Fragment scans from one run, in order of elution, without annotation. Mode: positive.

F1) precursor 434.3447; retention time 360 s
- 212.2323 43
- 240.2288 1000
- 241.2322 145
- 355.2799 28
- 390.3168 47
- 406.3490 49
- 434.3436 463

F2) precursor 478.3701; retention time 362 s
- 212.2351 111
- 240.2298 1000
- 241.2329 169
- 399.3012 23
- 434.3432 67
- 435.3362 20
- 450.3680 38
- 478.3712 589

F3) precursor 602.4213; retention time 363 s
- 177.1110 17
- 191.1258 20
- 204.1096 11
- 216.1627 11
- 329.2102 14
- 349.1844 94
- 475.3968 12
- 584.4478 12
- 600.4692 21
- 602.4219 1000

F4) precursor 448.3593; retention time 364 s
- 254.2451 1000
- 255.2486 168
- 404.3300 21
- 448.3604 192

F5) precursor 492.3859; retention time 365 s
- 145.0979 23
- 199.1750 22
- 254.2455 1000
- 255.2532 165
- 355.2856 27
- 448.3694 61
- 451.2019 40
- 478.3432 27
- 478.3734 21
- 492.3873 283

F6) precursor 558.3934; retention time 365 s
- 87.0421 95
- 89.0581 70
- 133.0904 84
- 277.2077 111
- 278.2282 79
- 289.1620 74
- 362.2950 70
- 556.3909 104
- 556.4400 134
- 558.3898 1000

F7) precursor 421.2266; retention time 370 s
- 146.9794 19
- 201.1643 17
- 221.0598 16
- 222.0520 18
- 321.1440 109
- 322.1427 17
- 341.2665 91
- 342.2680 22
- 419.2296 25
- 421.2312 1000

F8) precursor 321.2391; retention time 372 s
- 110.1002 260
- 121.0992 299
- 128.0595 234
- 133.1008 589
- 255.2105 391
- 273.2198 432
- 275.2388 485
- 301.2212 249
- 303.2363 801
- 321.2362 1000

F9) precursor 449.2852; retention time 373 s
- 129.0703 144
- 177.1106 192
- 227.2041 160
- 227.2396 136
- 229.2113 219
- 243.2249 145
- 273.2363 137
- 378.2049 141
- 447.2453 145
- 449.2866 1000

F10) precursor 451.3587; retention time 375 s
- 133.0840 68
- 177.1092 77
- 183.1701 115
- 227.1973 1000
- 228.2036 86
- 229.2136 165
- 254.2407 70
- 320.6927 71
- 449.2844 417
- 451.3545 119

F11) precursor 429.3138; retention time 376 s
- 95.0820 40
- 133.0832 90
- 151.0970 33
- 165.0880 43
- 177.1082 46
- 227.1984 330
- 228.1997 78
- 271.1221 32
- 427.3227 42
- 429.3150 1000

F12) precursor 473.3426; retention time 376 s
- 89.0446 45
- 133.0843 56
- 226.2224 41
- 227.1947 75
- 357.2672 40
- 362.2875 41
- 377.3170 146
- 471.3136 57
- 471.3489 67
- 473.3445 1000

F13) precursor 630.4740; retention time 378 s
- 89.0567 85
- 133.0822 121
- 177.1088 94
- 219.1145 56
- 227.2024 56
- 303.2262 53
- 513.3762 164
- 613.4456 238
- 628.3425 53
- 630.4741 1000

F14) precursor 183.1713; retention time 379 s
- 81.0657 339
- 83.0823 255
- 84.0872 255
- 85.0998 574
- 95.0940 246
- 123.1124 252
- 124.1108 273
- 141.9583 406
- 159.9680 279
- 183.1722 1000

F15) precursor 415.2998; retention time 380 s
- 97.0994 6
- 133.0877 6
- 189.1060 5
- 249.1314 7
- 284.1311 6
- 303.2134 6
- 333.3172 6
- 337.2322 6
- 413.2495 105
- 415.3001 1000

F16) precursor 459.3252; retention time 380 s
- 85.0987 30
- 89.0574 19
- 127.1435 42
- 177.1090 19
- 275.1039 22
- 377.3245 22
- 439.3573 29
- 457.2773 397
- 457.3987 25
- 459.3268 1000

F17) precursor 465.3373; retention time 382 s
- 89.0574 152
- 121.0641 155
- 133.0839 234
- 165.0900 128
- 177.1142 113
- 227.2000 1000
- 228.2016 166
- 291.2305 80
- 463.2795 891
- 463.7798 417

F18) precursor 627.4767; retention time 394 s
- 87.0586 286
- 131.0661 286
- 133.0818 306
- 199.1203 283
- 322.2431 538
- 325.2386 1000
- 326.2361 407
- 329.2123 509
- 545.4059 815
- 624.8837 338

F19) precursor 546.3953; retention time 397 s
- 121.0611 185
- 133.0822 374
- 177.1136 271
- 221.1603 185
- 247.2079 192
- 291.2391 263
- 529.3781 1000
- 530.3871 305
- 544.3446 206
- 546.3917 718

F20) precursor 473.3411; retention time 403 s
- 89.0576 506
- 97.1068 349
- 175.1385 347
- 233.2070 266
- 316.1804 372
- 425.3052 349
- 455.2886 286
- 455.3226 1000
- 455.3647 504
- 456.3480 413

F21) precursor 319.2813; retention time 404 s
- 85.0985 278
- 89.0561 402
- 95.0835 219
- 133.0861 302
- 151.0930 880
- 231.2081 235
- 237.2159 298
- 238.9137 228
- 301.2120 436
- 319.2774 1000

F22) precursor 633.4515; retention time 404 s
- 133.0824 14
- 214.1422 12
- 255.1874 11
- 288.1956 12
- 451.2120 32
- 484.7975 12
- 491.2951 30
- 589.4304 12
- 631.4263 46
- 633.4547 1000

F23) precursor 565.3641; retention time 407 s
- 133.0867 57
- 199.0937 32
- 229.2155 86
- 273.2433 30
- 287.2586 30
- 465.2422 85
- 562.3727 153
- 562.8766 104
- 563.3687 103
- 565.3699 1000

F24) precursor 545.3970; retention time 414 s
- 171.1424 33
- 177.1101 27
- 292.2164 27
- 296.3029 25
- 315.1544 28
- 316.2417 29
- 317.2089 33
- 330.9669 30
- 363.1619 44
- 545.4016 1000

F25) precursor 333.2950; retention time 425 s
- 97.1021 458
- 151.0966 1000
- 172.9504 502
- 173.1323 326
- 254.8707 366
- 260.8330 317
- 279.8972 445
- 331.1767 300
- 331.2624 388
- 333.2941 709

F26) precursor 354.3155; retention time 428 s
- 99.0600 132
- 103.0543 120
- 113.0737 114
- 147.0851 211
- 171.1013 126
- 313.2934 202
- 331.3007 860
- 332.3010 355
- 352.3241 179
- 354.3201 1000

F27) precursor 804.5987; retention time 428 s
- 89.0572 74
- 133.0858 180
- 177.1097 240
- 480.8355 102
- 591.3708 91
- 592.3554 137
- 675.3190 77
- 800.4194 84
- 802.5005 77
- 804.6075 1000

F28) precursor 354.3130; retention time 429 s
- 97.0437 116
- 99.0572 107
- 111.1161 155
- 117.0728 238
- 139.0768 96
- 313.2925 140
- 314.2957 96
- 331.2980 523
- 332.3069 110
- 354.3174 1000

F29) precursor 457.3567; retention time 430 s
- 87.0473 306
- 93.0641 204
- 178.1165 225
- 351.2072 264
- 397.1652 209
- 408.3543 211
- 412.3564 346
- 440.3505 290
- 455.2876 355
- 457.3546 1000

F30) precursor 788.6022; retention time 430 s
- 125.1310 200
- 133.0904 115
- 229.2129 178
- 261.1685 89
- 298.1677 118
- 391.2804 93
- 482.0555 93
- 592.3475 109
- 603.3181 114
- 788.6082 1000

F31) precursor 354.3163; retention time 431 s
- 113.0733 134
- 147.0784 107
- 153.1664 94
- 249.0401 106
- 331.2984 480
- 332.2978 250
- 335.2962 102
- 338.3361 125
- 352.3237 136
- 354.3150 1000

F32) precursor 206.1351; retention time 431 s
- 102.0431 113
- 102.0570 98
- 147.0492 51
- 188.1239 138
- 206.1353 1000

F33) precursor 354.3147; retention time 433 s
- 99.0621 238
- 101.0373 103
- 111.0640 162
- 113.0757 166
- 117.0734 101
- 251.0570 88
- 313.2831 163
- 331.3012 540
- 332.3023 298
- 354.3148 1000

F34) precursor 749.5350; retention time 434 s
- 136.1186 13
- 171.0982 17
- 353.2798 15
- 497.3669 21
- 498.3570 12
- 691.3759 13
- 692.3680 15
- 746.5766 11
- 747.4943 24
- 749.5363 1000

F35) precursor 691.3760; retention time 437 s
- 87.0828 193
- 147.0960 208
- 206.1389 434
- 571.4087 1000
- 573.4101 237
- 591.4124 191
- 611.4775 552
- 626.0955 201
- 689.3812 224
- 689.4833 364

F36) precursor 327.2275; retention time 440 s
- 83.0806 167
- 143.1039 151
- 230.2406 99
- 252.2546 113
- 285.2817 133
- 309.2621 95
- 325.2638 356
- 327.2245 1000

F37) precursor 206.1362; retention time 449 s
- 170.1169 20
- 188.1541 24
- 206.1357 1000

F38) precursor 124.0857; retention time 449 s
- 115.9626 110
- 116.9778 114
- 124.0824 1000

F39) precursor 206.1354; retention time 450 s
- 139.0000 111
- 165.1079 167
- 188.1286 85
- 206.1358 1000

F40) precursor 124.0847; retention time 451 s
- 123.9635 129
- 124.0361 127
- 124.0849 1000
- 124.2641 48

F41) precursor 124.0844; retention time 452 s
- 83.9299 132
- 115.9624 98
- 124.0855 1000

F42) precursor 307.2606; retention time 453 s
- 95.0842 273
- 109.1031 159
- 123.1134 159
- 147.1148 133
- 165.1231 131
- 215.1766 206
- 271.2354 178
- 289.1687 131
- 305.2376 143
- 307.2587 1000

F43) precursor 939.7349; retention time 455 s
- 481.3649 1000
- 482.3633 281
- 499.3600 152
- 522.3929 142
- 657.9320 82
- 672.4489 101
- 672.9368 123
- 694.4720 147
- 712.4000 69
- 937.6355 86

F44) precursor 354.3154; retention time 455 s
- 97.1054 136
- 101.0414 166
- 117.0709 136
- 121.0652 135
- 127.1083 206
- 155.1524 225
- 272.8475 108
- 313.2871 165
- 331.3036 612
- 354.3192 1000

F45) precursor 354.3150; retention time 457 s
- 103.0592 63
- 113.0766 173
- 147.0786 73
- 177.1166 87
- 313.2917 150
- 314.2985 95
- 331.3046 644
- 332.3071 149
- 336.3059 121
- 354.3172 1000

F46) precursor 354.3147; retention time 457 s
- 167.0829 114
- 250.0932 127
- 293.2691 100
- 295.2787 199
- 296.2812 115
- 313.3361 118
- 314.2964 140
- 331.3017 830
- 332.3067 132
- 354.3174 1000

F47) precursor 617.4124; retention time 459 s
- 133.0827 1000
- 177.1090 552
- 366.2734 343
- 555.3303 366
- 584.3860 641
- 584.8792 529
- 614.3701 738
- 614.8732 534
- 614.9132 338
- 615.4618 492

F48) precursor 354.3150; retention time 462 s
- 89.0356 87
- 97.0451 118
- 99.0607 171
- 112.0646 95
- 131.0873 167
- 147.0831 83
- 313.2990 98
- 331.3011 591
- 332.2969 130
- 354.3178 1000

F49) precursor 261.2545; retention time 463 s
- 95.0832 631
- 109.0976 437
- 111.1113 194
- 135.1120 201
- 151.1436 332
- 152.1451 161
- 191.1748 196
- 205.1920 422
- 234.2323 151
- 261.2525 1000

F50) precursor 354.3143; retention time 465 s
- 93.0336 148
- 111.0613 182
- 127.0946 153
- 131.0913 197
- 135.0865 154
- 145.0964 184
- 147.0814 194
- 313.2923 192
- 331.3006 1000
- 332.3126 233

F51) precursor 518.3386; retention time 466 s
- 89.0582 162
- 101.0972 89
- 133.0827 147
- 344.2498 123
- 375.1924 83
- 481.3830 82
- 515.3670 76
- 515.8466 76
- 516.3286 145
- 518.3354 1000

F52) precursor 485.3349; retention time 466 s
- 89.0566 344
- 97.0986 214
- 117.0901 171
- 117.0971 222
- 133.0848 1000
- 225.2596 293
- 373.1993 183
- 466.2647 176
- 483.3757 543
- 483.4107 161

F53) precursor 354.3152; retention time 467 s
- 77.0018 82
- 113.0757 133
- 129.0704 161
- 245.2362 76
- 313.2884 271
- 314.2914 86
- 331.3015 1000
- 332.3061 274
- 349.3107 78
- 354.3128 880

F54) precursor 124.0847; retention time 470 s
- 98.9576 94
- 124.0855 1000

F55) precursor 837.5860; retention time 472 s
- 120.0887 33
- 226.1923 38
- 227.2087 34
- 613.4169 45
- 749.5382 55
- 751.5420 34
- 809.0204 34
- 834.0513 40
- 835.5919 61
- 837.5936 1000

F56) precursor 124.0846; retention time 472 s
- 97.9549 97
- 124.0870 1000

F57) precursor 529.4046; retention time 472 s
- 89.0813 34
- 221.1376 38
- 261.2230 61
- 291.2339 32
- 294.7055 45
- 324.9922 33
- 405.2368 30
- 490.2664 37
- 527.3769 33
- 529.4064 1000

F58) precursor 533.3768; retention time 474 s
- 103.0742 29
- 132.1069 21
- 191.1271 19
- 271.1393 19
- 315.2362 19
- 431.2619 28
- 439.2516 20
- 530.4106 197
- 531.4252 35
- 533.3792 1000

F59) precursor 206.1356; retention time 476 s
- 102.0491 64
- 165.1105 125
- 188.1240 98
- 206.1373 1000

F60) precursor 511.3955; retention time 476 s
- 85.0995 116
- 127.1442 140
- 143.1101 126
- 164.1151 215
- 191.1415 101
- 193.1188 227
- 261.2192 1000
- 319.2583 229
- 421.2765 107
- 511.3967 251

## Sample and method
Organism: Homo sapiens
MS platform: maXis
Preparation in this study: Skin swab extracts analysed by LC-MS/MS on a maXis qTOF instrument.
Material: skin swab extract
Title: skin swabs
Keywords: skin swabs, lesions
